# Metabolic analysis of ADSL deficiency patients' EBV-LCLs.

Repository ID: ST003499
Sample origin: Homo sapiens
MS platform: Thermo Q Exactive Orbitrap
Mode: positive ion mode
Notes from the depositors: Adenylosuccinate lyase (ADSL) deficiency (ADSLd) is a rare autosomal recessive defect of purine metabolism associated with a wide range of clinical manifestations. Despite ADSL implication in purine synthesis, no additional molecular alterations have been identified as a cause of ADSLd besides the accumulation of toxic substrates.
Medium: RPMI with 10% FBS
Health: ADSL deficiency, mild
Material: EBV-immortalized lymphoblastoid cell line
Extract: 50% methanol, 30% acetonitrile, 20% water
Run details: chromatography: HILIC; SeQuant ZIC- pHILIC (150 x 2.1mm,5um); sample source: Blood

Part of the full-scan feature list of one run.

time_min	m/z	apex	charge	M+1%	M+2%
3.67	179.128	1.1e5	-	-	-
3.67	150.076	9.4e4	-	-	-
3.67	101.074	8.5e4	-	-	-
3.67	131.049	7.9e4	-	-	-
3.67	171.120	7.7e4	-	-	-
3.69	103.054	4.0e5	-	-	-
3.69	178.086	2.7e5	-	-	-
3.69	227.139	1.9e5	-	-	-
3.69	190.086	1.4e5	-	-	-
3.69	139.050	1.4e5	-	-	-
3.69	107.070	1.1e5	-	-	-
3.69	159.076	1.0e5	-	-	-
3.69	221.092	9.0e4	-	-	-
3.69	155.107	8.9e4	-	-	-
3.69	182.118	8.6e4	-	-	-
3.69	107.049	8.5e4	-	-	-
3.69	194.129	7.8e4	-	-	-
3.71	242.284	2.7e5	-	-	-
3.71	159.113	1.5e5	-	-	-
3.71	276.180	8.8e4	-	-	-
3.71	265.139	8.7e4	-	-	-
3.71	224.186	7.3e4	-	-	-
3.73	207.113	3.2e5	-	-	-
3.73	326.146	1.4e5	-	-	-
3.73	212.128	1.3e5	-	-	-
3.73	280.165	1.2e5	-	-	-
3.73	611.184	8.6e4	-	-	-
3.73	187.999	7.8e4	-	-	-
3.73	261.160	7.4e4	-	-	-
3.78	246.133	1.1e5	-	-	-
3.80	332.999	1.6e5	-	-	-
3.80	144.081	1.4e5	-	-	-
3.80	210.113	7.7e4	-	-	-
3.80	133.076	7.5e4	-	-	-
3.82	236.073	2.8e5	-	-	-
3.82	261.088	2.3e5	-	-	-
3.82	212.104	2.2e5	-	-	-
3.82	212.085	2.1e5	-	-	-
3.82	223.169	1.0e5	-	-	-
3.82	211.144	9.7e4	-	-	-
3.82	130.065	8.6e4	-	-	-
3.82	101.068	8.1e4	-	-	-
3.84	100.112	4.0e5	-	-	-
3.84	298.115	9.7e4	-	-	-
3.84	255.091	9.2e4	-	-	-
3.84	320.096	7.3e4	-	-	-
3.86	139.098	2.9e5	-	-	-
3.86	258.991	1.4e5	-	-	-
3.86	536.126	9.0e4	-	-	-
3.86	430.071	7.7e4	-	-	-
3.88	325.038	5.0e5	1	17	-
3.88	303.056	3.2e5	-	-	-
3.88	627.087	9.7e4	-	-	-
3.88	259.092	8.6e4	-	-	-
3.90	201.087	1.5e5	-	-	-
3.90	406.203	1.3e5	-	-	-
3.90	198.087	1.1e5	-	-	-
3.92	261.121	7.3e5	1	12	-
3.92	84.044	1.8e5	-	-	-
3.92	175.002	1.3e5	-	-	-
3.92	302.147	1.1e5	-	-	-
3.92	732.552	9.7e4	-	-	-
3.92	305.186	8.9e4	-	-	-
3.92	395.356	8.5e4	-	-	-
3.92	601.334	8.3e4	-	-	-
3.92	191.164	7.5e4	-	-	-
3.94	131.053	4.6e5	-	-	-
3.94	200.054	2.6e5	-	-	-
3.94	98.984	2.4e5	-	-	-
3.94	184.061	1.9e5	-	-	-
3.94	212.105	1.9e5	-	-	-
3.94	240.109	1.6e5	-	-	-
3.94	214.117	7.7e4	-	-	-
3.94	188.958	7.2e4	-	-	-
3.97	216.066	7.4e5	-	-	-
3.97	342.202	1.4e5	-	-	-
3.97	347.020	9.9e4	-	-	-
3.99	202.071	1.8e5	-	-	-
3.99	476.063	1.6e5	-	-	-
3.99	212.063	9.0e4	-	-	-
4.01	144.102	8.0e5	-	-	-
4.01	187.108	6.1e5	-	-	-
4.01	262.165	5.8e5	-	-	-
4.01	201.124	2.9e5	-	-	-
4.01	139.050	1.3e5	-	-	-
4.01	263.061	1.2e5	-	-	-
4.01	199.108	1.1e5	-	-	-
4.01	252.189	9.2e4	-	-	-
4.01	186.185	7.8e4	-	-	-
4.01	212.066	7.7e4	-	-	-
4.03	195.996	2.9e5	-	-	-
4.03	279.978	1.5e5	-	-	-
4.03	103.087	8.8e4	-	-	-
4.03	194.102	8.6e4	-	-	-
4.03	269.111	8.6e4	-	-	-
4.05	570.457	8.4e4	-	-	-
4.05	224.186	8.4e4	-	-	-
4.07	217.118	2.6e5	-	-	-
4.07	98.984	2.5e5	-	-	-
4.07	298.083	1.7e5	-	-	-
4.07	208.119	8.5e4	-	-	-
4.09	76.076	2.3e5	-	-	-
4.09	212.087	1.8e5	-	-	-
4.09	266.054	1.2e5	-	-	-
4.09	174.149	1.0e5	-	-	-
4.09	145.105	9.5e4	-	-	-
4.09	149.100	8.7e4	-	-	-
4.09	164.136	7.5e4	-	-	-
4.09	432.068	7.5e4	-	-	-
4.11	174.014	4.7e5	-	-	-
4.11	234.145	3.4e5	-	-	-
4.11	215.040	1.7e5	-	-	-
4.11	113.048	1.1e5	-	-	-
4.11	273.134	1.0e5	-	-	-
4.11	101.075	8.7e4	-	-	-
4.11	124.076	7.4e4	-	-	-
4.11	214.253	7.3e4	-	-	-
4.11	170.129	7.2e4	-	-	-
4.13	455.189	3.8e5	1	21	-
4.13	214.006	1.8e5	-	-	-
4.13	183.113	1.8e5	-	-	-
4.13	131.082	7.3e4	-	-	-
4.15	385.102	3.0e5	-	-	-
4.15	461.167	1.8e5	-	-	-
4.15	115.075	1.2e5	-	-	-
4.15	268.154	9.6e4	-	-	-
4.15	175.108	9.4e4	-	-	-
4.17	149.117	1.1e5	-	-	-
4.17	746.567	8.8e4	-	-	-
4.17	130.123	7.7e4	-	-	-
4.20	141.066	6.5e5	-	-	-
4.20	164.092	3.1e5	-	-	-
4.20	146.081	3.1e5	-	-	-
4.20	214.099	2.2e5	-	-	-
4.20	212.106	2.2e5	-	-	-
4.20	143.118	1.1e5	-	-	-
4.20	261.144	8.9e4	-	-	-
4.20	179.107	8.6e4	-	-	-
4.22	211.069	4.0e5	-	-	-
4.22	193.095	3.4e5	-	-	-
4.22	190.090	1.3e5	-	-	-
4.22	365.207	1.3e5	-	-	-
4.24	132.097	4.2e5	-	-	-
4.24	132.143	1.4e5	-	-	-
4.24	212.128	1.3e5	-	-	-
4.24	117.102	1.2e5	-	-	-
4.24	182.081	8.9e4	-	-	-
4.26	250.051	5.9e5	-	-	-
4.26	370.234	5.7e5	1	24	-
4.26	106.086	4.5e5	-	-	-
4.26	235.080	4.4e5	-	-	-
4.26	132.107	4.2e5	-	-	-
4.26	132.096	3.2e5	-	-	-
4.26	132.095	2.5e5	-	-	-
4.26	275.104	2.3e5	-	-	-
4.26	434.312	2.2e5	-	-	-
4.26	132.086	1.8e5	-	-	-
4.26	172.060	1.8e5	-	-	-
4.26	132.117	1.7e5	-	-	-
4.26	280.165	1.5e5	-	-	-
4.26	229.141	1.1e5	-	-	-
4.26	350.193	9.0e4	-	-	-
4.26	403.112	8.1e4	-	-	-
4.28	132.106	3.6e5	-	-	-
4.28	445.165	2.9e5	1	28	-
4.28	161.092	1.7e5	-	-	-
4.28	205.119	1.5e5	-	-	-
4.28	425.366	8.3e4	-	-	-
4.30	514.312	1.8e5	-	-	-
4.30	328.160	1.2e5	-	-	-
4.30	235.169	7.8e4	-	-	-
4.32	205.120	3.3e5	-	-	-
4.32	132.061	1.1e5	-	-	-
4.32	132.144	9.3e4	-	-	-
4.34	209.092	2.5e5	-	-	-
4.34	176.066	2.1e5	-	-	-
4.34	132.109	1.3e5	-	-	-
4.36	148.060	4.0e5	-	-	-
4.36	98.984	2.4e5	-	-	-
4.36	401.248	1.3e5	-	-	-
4.36	132.115	9.2e4	-	-	-
4.36	223.169	8.8e4	-	-	-
4.38	204.093	4.8e5	-	-	-
4.38	126.055	4.6e5	-	-	-
4.38	204.150	3.5e5	-	-	-
4.38	204.146	2.7e5	-	-	-
4.38	144.066	1.4e5	-	-	-
4.38	244.079	8.8e4	-	-	-
4.40	205.121	4.8e5	-	-	-
4.40	129.102	3.8e5	-	-	-
4.40	192.024	2.6e5	-	-	-
4.40	85.027	2.6e5	-	-	-
4.40	338.161	1.1e5	-	-	-
4.40	159.076	9.2e4	-	-	-
4.43	118.082	3.9e5	-	-	-
4.43	185.092	1.4e5	-	-	-
4.43	254.139	1.4e5	-	-	-
4.43	115.123	1.2e5	-	-	-
4.43	182.118	1.1e5	-	-	-
4.45	85.028	3.4e5	-	-	-
